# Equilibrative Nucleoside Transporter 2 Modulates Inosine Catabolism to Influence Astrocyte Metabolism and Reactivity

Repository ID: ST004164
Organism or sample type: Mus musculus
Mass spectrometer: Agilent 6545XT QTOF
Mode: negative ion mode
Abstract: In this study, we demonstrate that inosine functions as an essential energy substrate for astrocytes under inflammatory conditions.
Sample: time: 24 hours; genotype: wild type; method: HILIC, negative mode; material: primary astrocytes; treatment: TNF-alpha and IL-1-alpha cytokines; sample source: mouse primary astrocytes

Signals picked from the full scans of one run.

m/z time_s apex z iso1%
1334.7 217 4.9e2 1 64
88.0 217 8.8e2 - -
1236.7 217 8.7e2 - -
1284.7 217 4.0e2 1 122
548.9 218 4.4e4 1 7
356.9 218 6.0e2 - -
944.8 218 9.1e2 - -
1234.7 218 7.1e2 1 77
942.8 219 3.8e3 - -
1237.7 219 4.4e2 - -
1022.8 224 9.3e2 1 34
1120.8 224 3.6e2 - -
826.9 225 4.9e3 1 17
924.8 225 2.1e3 1 19
434.9 225 3.4e4 1 5
532.9 225 1.3e4 1 8
630.9 225 1.1e4 1 7
728.9 225 7.3e3 1 13
730.9 225 2.6e3 - -
964.8 225 4.4e2 - -
337.0 226 3.2e4 1 5
239.0 226 1.7e4 1 4
614.9 226 9.2e3 - -
712.9 226 5.9e3 - -
810.9 226 4.5e3 - -
518.9 226 1.8e3 - -
908.9 226 1.7e3 - -
321.0 226 4.3e4 1 5
419.0 226 3.5e4 1 6
501.0 226 1.9e4 - -
599.0 226 1.2e4 - -
516.9 226 1.2e4 - -
696.9 226 7.6e3 - -
503.0 226 1.6e3 - -
403.0 227 6.3e4 1 5
665.0 227 2.0e4 1 8
583.0 227 1.8e4 1 7
681.0 227 9.9e3 - -
763.0 227 8.2e3 - -
860.9 227 2.1e3 - -
1024.8 227 9.2e2 - -
928.9 227 4.2e2 - -
141.0 227 7.8e5 1 3
485.0 227 3.7e4 1 7
567.0 227 3.4e4 1 8
747.0 227 1.3e4 1 11
829.0 227 7.0e3 1 14
926.9 227 1.9e3 - -
1008.9 227 1.0e3 - -
1090.9 227 4.4e2 - -
223.0 228 8.3e4 1 3
649.0 228 3.9e4 1 8
911.0 228 2.9e3 1 16
60.0 228 2.0e3 - -
993.0 228 1.8e3 - -
1075.0 228 7.2e2 - -
1017.0 228 4.5e2 1 99
305.0 228 1.9e5 1 4
731.0 228 2.9e4 1 10
813.0 228 1.3e4 1 12
895.0 228 4.8e3 1 19
97.0 228 4.9e2 - -
1083.0 228 3.9e2 - -
387.0 229 2.5e5 1 5
469.0 229 1.3e5 1 6
551.0 229 7.6e4 1 8
633.0 229 6.5e4 1 8
715.0 229 4.3e4 1 9
797.0 229 1.3e4 1 13
879.0 229 3.6e3 1 22
977.0 229 3.0e3 1 23
961.0 229 2.0e3 1 18
345.0 229 1.8e3 - -
1059.0 229 1.2e3 - -
1043.0 229 6.4e2 - -
1141.0 229 6.1e2 - -
903.0 229 5.5e2 - -
1223.0 229 5.3e2 - -
1239.0 229 4.4e2 - -
1010.0 229 4.4e2 - -
739.0 229 1.0e3 - -
821.0 229 8.0e2 - -
919.0 229 7.9e2 - -
1001.0 229 5.8e2 - -
985.0 229 5.4e2 - -
1067.0 229 4.6e2 - -
575.0 230 1.7e3 - -
657.0 230 1.3e3 - -
755.0 230 1.2e3 - -
837.0 230 1.2e3 - -
493.0 230 1.2e3 - -
509.0 230 5.9e2 - -
411.0 230 2.9e3 - -
345.0 230 2.6e3 - -
329.0 230 2.2e3 - -
591.0 230 1.5e3 - -
673.0 230 1.5e3 - -
263.0 230 1.2e3 - -
770.9 230 9.6e2 - -
427.0 230 9.3e2 - -
934.9 230 8.1e2 - -
852.9 230 7.5e2 - -
606.9 231 1.2e3 - -
509.0 231 1.1e3 - -
786.9 231 5.0e2 - -
525.0 231 4.7e2 - -
427.0 231 1.3e3 - -
181.0 231 1.1e3 - -
443.0 231 5.3e2 - -
599.0 231 4.3e2 - -
524.9 232 7.7e2 - -
622.9 232 6.4e2 - -
442.9 232 6.2e2 - -
541.0 232 3.8e2 - -
247.0 232 1.0e3 - -
337.0 232 5.3e2 - -
99.0 233 1.6e3 - -
157.0 233 6.0e3 1 6
540.9 233 4.2e2 - -
360.9 234 7.0e2 - -
217.0 234 5.3e2 - -
156.0 234 3.9e2 - -
119.0 235 5.6e3 1 6
221.0 235 7.6e2 - -
88.0 235 3.6e2 - -
278.9 235 4.8e2 - -
227.1 236 4.8e2 - -
74.0 238 9.0e2 - -
128.0 238 4.4e2 - -
146.1 238 4.4e2 - -
83.0 239 2.3e3 - -
98.9 239 1.9e4 - -
183.0 239 6.0e2 - -
145.1 240 7.2e3 - -
100.9 240 5.1e3 - -
127.1 240 1.3e3 - -
85.0 240 7.3e2 - -
167.0 241 6.8e2 - -
104.0 244 1.9e3 - -
87.0 244 4.0e2 - -
131.0 245 3.8e2 - -
61.0 247 5.3e2 - -
171.0 248 6.4e2 - -
99.0 248 5.8e2 - -
242.1 249 1.0e4 1 9
316.1 249 4.1e3 1 11
85.0 251 1.2e4 - -
85.0 253 1.7e4 1 6
129.0 253 1.3e3 - -
167.0 253 5.2e2 - -
214.0 257 6.2e3 1 5
79.0 257 1.2e3 - -
140.0 257 8.6e2 - -
236.9 257 3.7e2 - -
98.9 257 2.0e4 - -
100.9 257 5.2e3 - -
83.0 258 1.7e3 - -
173.0 258 4.0e2 - -
320.1 260 5.2e2 - -
87.0 262 3.8e3 - -
239.1 262 4.5e2 - -
179.1 263 6.2e4 1 4
359.1 263 1.2e3 - -
97.0 263 3.9e2 - -
161.0 263 4.2e3 - -
99.0 263 9.8e2 - -
101.0 263 5.2e2 - -
125.0 264 9.7e2 - -
117.0 265 1.2e3 - -
73.0 267 3.9e3 - -
421.1 268 9.4e3 1 13
306.1 268 2.8e3 - -
88.0 268 2.5e3 - -
174.0 268 1.5e3 - -
459.0 268 7.5e2 - -
147.0 268 6.1e2 - -
103.0 268 5.7e2 - -
115.0 268 5.4e2 - -
130.1 269 1.8e3 - -
146.0 269 3.8e2 - -
129.0 269 4.5e2 - -
419.1 270 2.7e3 1 14
102.1 271 2.7e4 1 3
128.0 271 4.2e3 - -
184.0 271 2.1e3 - -
168.0 271 1.3e3 - -
331.1 271 4.2e2 - -
146.0 272 2.4e4 1 5
74.0 272 4.3e2 - -
157.0 275 4.7e2 - -
61.0 275 4.6e2 - -
307.1 276 7.7e2 - -
170.0 277 9.6e2 - -
88.0 278 1.2e4 1 3
132.0 278 9.8e3 1 5
154.0 278 5.9e2 - -
115.0 279 3.7e3 - -
71.0 279 3.5e3 1 11
133.0 279 3.8e3 - -
73.0 279 2.0e3 - -
89.0 279 1.4e3 - -
181.1 281 4.3e2 - -
225.1 281 2.7e3 - -
110.1 281 4.7e2 - -
160.1 282 8.0e2 - -
217.0 285 3.9e2 - -
386.0 289 1.1e3 - -
61.0 291 4.6e2 - -
79.0 291 2.6e3 - -
81.0 291 1.5e3 - -
157.0 294 6.9e2 - -
346.1 300 2.3e3 - -
59.0 303 1.0e3 - -
644.0 305 9.7e2 - -
628.1 305 3.6e2 - -
606.1 306 9.8e3 1 12
80.0 306 8.3e2 - -
190.0 306 4.9e2 - -
97.0 307 6.8e3 - -
121.0 307 2.4e3 - -
662.1 307 9.9e2 - -
540.1 307 6.7e2 - -
333.1 309 2.1e3 - -
157.0 310 5.3e2 - -
173.0 311 1.5e3 - -
197.0 311 6.0e2 - -
77.0 312 4.4e3 1 6
136.9 312 5.2e2 - -
119.0 313 2.2e3 - -
154.9 313 1.5e3 - -
95.0 313 1.0e3 - -
487.1 313 7.8e2 - -
428.0 313 5.8e2 - -
323.0 314 6.3e3 1 7
79.0 315 5.4e4 - -
146.0 315 3.4e3 1 12
210.0 315 2.1e3 - -
97.0 315 1.1e3 - -
63.0 315 5.6e2 - -
524.1 315 3.4e3 - -
121.0 315 2.7e3 - -
248.0 315 9.6e2 - -
232.0 315 6.7e2 - -
77.0 316 1.3e3 - -
85.0 317 3.6e3 - -
154.9 318 1.3e3 - -
445.1 319 2.1e3 - -
565.0 319 3.8e2 - -
347.0 320 1.3e4 1 8
385.0 320 8.1e2 - -
141.0 321 5.7e2 - -
197.0 321 5.4e2 - -
173.0 322 1.6e3 - -
136.9 322 4.8e2 - -
190.0 323 9.4e2 - -
165.0 323 6.4e2 - -
178.9 325 7.9e2 - -
154.0 325 4.5e2 - -
198.9 325 3.6e2 - -
232.9 326 1.0e3 - -
330.9 326 8.5e2 - -
296.9 326 6.0e2 - -
260.9 326 4.2e2 - -
97.0 326 1.4e5 - -
194.9 326 1.5e4 - -
176.9 326 7.2e3 - -
292.9 326 3.8e3 - -
236.9 326 3.7e3 - -
354.1 326 2.0e3 - -
174.9 326 1.3e3 - -
390.9 326 1.0e3 - -
254.9 326 9.8e2 - -
414.8 326 9.7e2 - -
428.9 326 8.0e2 - -
216.9 326 6.4e2 - -
99.0 326 5.9e2 - -
234.9 326 5.4e2 - -
314.9 326 5.1e2 - -
488.9 326 4.2e2 - -
79.0 327 4.2e5 - -
278.9 327 2.4e3 - -
81.0 327 1.5e3 - -
156.9 327 1.2e3 - -
334.9 327 8.2e2 - -
158.9 327 6.5e2 - -
250.0 327 6.2e2 - -
314.9 327 4.8e2 - -
63.0 327 2.3e3 - -
426.0 328 2.2e4 1 8
322.0 330 1.1e3 - -
167.0 332 4.6e3 - -
185.0 333 1.8e3 - -
238.0 333 4.5e2 - -
140.0 333 5.2e3 - -
338.1 335 9.6e2 - -
117.0 335 5.9e2 - -
73.0 336 7.7e2 - -
101.0 339 1.5e3 - -
726.1 340 2.8e3 - -
147.0 340 1.8e3 - -
362.6 340 1.8e3 - -
103.0 340 7.1e2 - -
363.1 340 6.2e2 - -
425.1 340 3.7e2 - -
403.0 342 9.8e2 - -
111.0 343 9.5e3 1 6
87.0 343 1.3e4 - -
85.0 344 7.6e3 1 5
168.0 344 5.2e3 - -
337.0 344 5.6e2 - -
242.1 344 7.9e2 - -
280.0 344 4.6e2 - -
191.0 345 1.2e4 - -
59.0 345 6.3e2 - -
610.1 345 5.2e2 - -
123.0 345 3.9e2 - -
129.0 345 1.9e3 - -
295.0 347 1.8e3 - -
174.9 347 1.4e3 - -
88.0 347 4.2e2 - -
192.0 348 7.5e2 - -
592.1 349 9.7e2 - -
234.9 349 6.3e2 - -
173.0 351 4.2e2 - -
294.0 352 4.0e2 - -
155.0 352 3.8e2 - -
579.0 353 6.7e3 - -
506.0 354 6.0e4 1 5
320.1 354 6.5e3 1 11
302.1 354 4.3e3 1 9
528.0 354 9.1e2 - -
216.1 354 7.5e2 - -
240.1 355 1.9e3 - -
543.9 355 1.5e3 - -
110.0 355 1.4e3 - -
217.0 355 5.4e2 - -
588.0 355 3.8e2 - -
426.0 355 9.6e2 - -
158.9 355 3.8e2 - -
97.0 358 4.0e3 - -
273.0 358 5.9e2 - -
234.9 359 5.0e2 - -
435.1 360 4.6e2 - -
294.0 361 3.7e2 - -
436.1 362 2.9e3 1 15
442.0 362 1.0e3 - -
422.1 362 4.7e2 - -
259.0 363 9.4e2 - -
194.9 365 5.2e2 - -
154.9 366 1.3e3 - -
165.0 367 5.4e2 - -
197.0 367 4.4e2 - -
141.0 367 4.2e2 - -
173.0 367 1.4e3 - -
59.0 367 4.5e2 - -
403.6 370 8.3e2 - -
123.9 370 4.0e2 - -
611.1 370 4.3e4 1 14
305.1 370 2.4e3 - -
483.0 370 2.3e3 - -
306.1 370 1.1e3 - -
128.0 370 4.3e2 - -
272.1 371 1.2e3 - -
305.6 371 7.6e2 - -
633.1 371 6.9e2 - -
304.1 371 5.1e2 - -
649.1 371 9.1e2 - -
742.1 371 3.7e2 - -
295.0 374 5.5e2 - -
230.5 374 4.9e2 - -
79.0 378 6.7e3 - -
535.1 380 7.2e2 - -
482.0 381 1.1e3 - -
174.0 384 4.1e2 - -
145.1 385 9.8e2 - -
62.0 385 3.8e2 - -
79.0 387 5.4e3 - -
79.0 389 5.5e3 - -
522.0 389 2.0e3 - -
295.0 390 5.1e2 - -
435.1 390 4.7e2 - -
265.1 391 4.0e2 - -
121.0 393 2.7e3 - -
77.0 400 1.5e3 - -
216.1 402 5.3e2 - -
79.0 403 3.5e3 - -
159.1 409 4.8e2 - -
85.0 412 3.7e2 - -
79.0 413 2.9e3 - -
85.0 415 4.6e2 - -
234.0 417 4.2e2 - -
79.0 419 2.7e3 - -
85.0 420 5.6e2 - -
79.0 421 2.6e3 - -
265.1 422 4.9e2 - -
176.9 425 4.9e2 - -
85.0 425 4.7e2 - -
234.0 427 4.6e2 - -
194.9 428 8.4e2 - -
85.0 431 4.9e2 - -
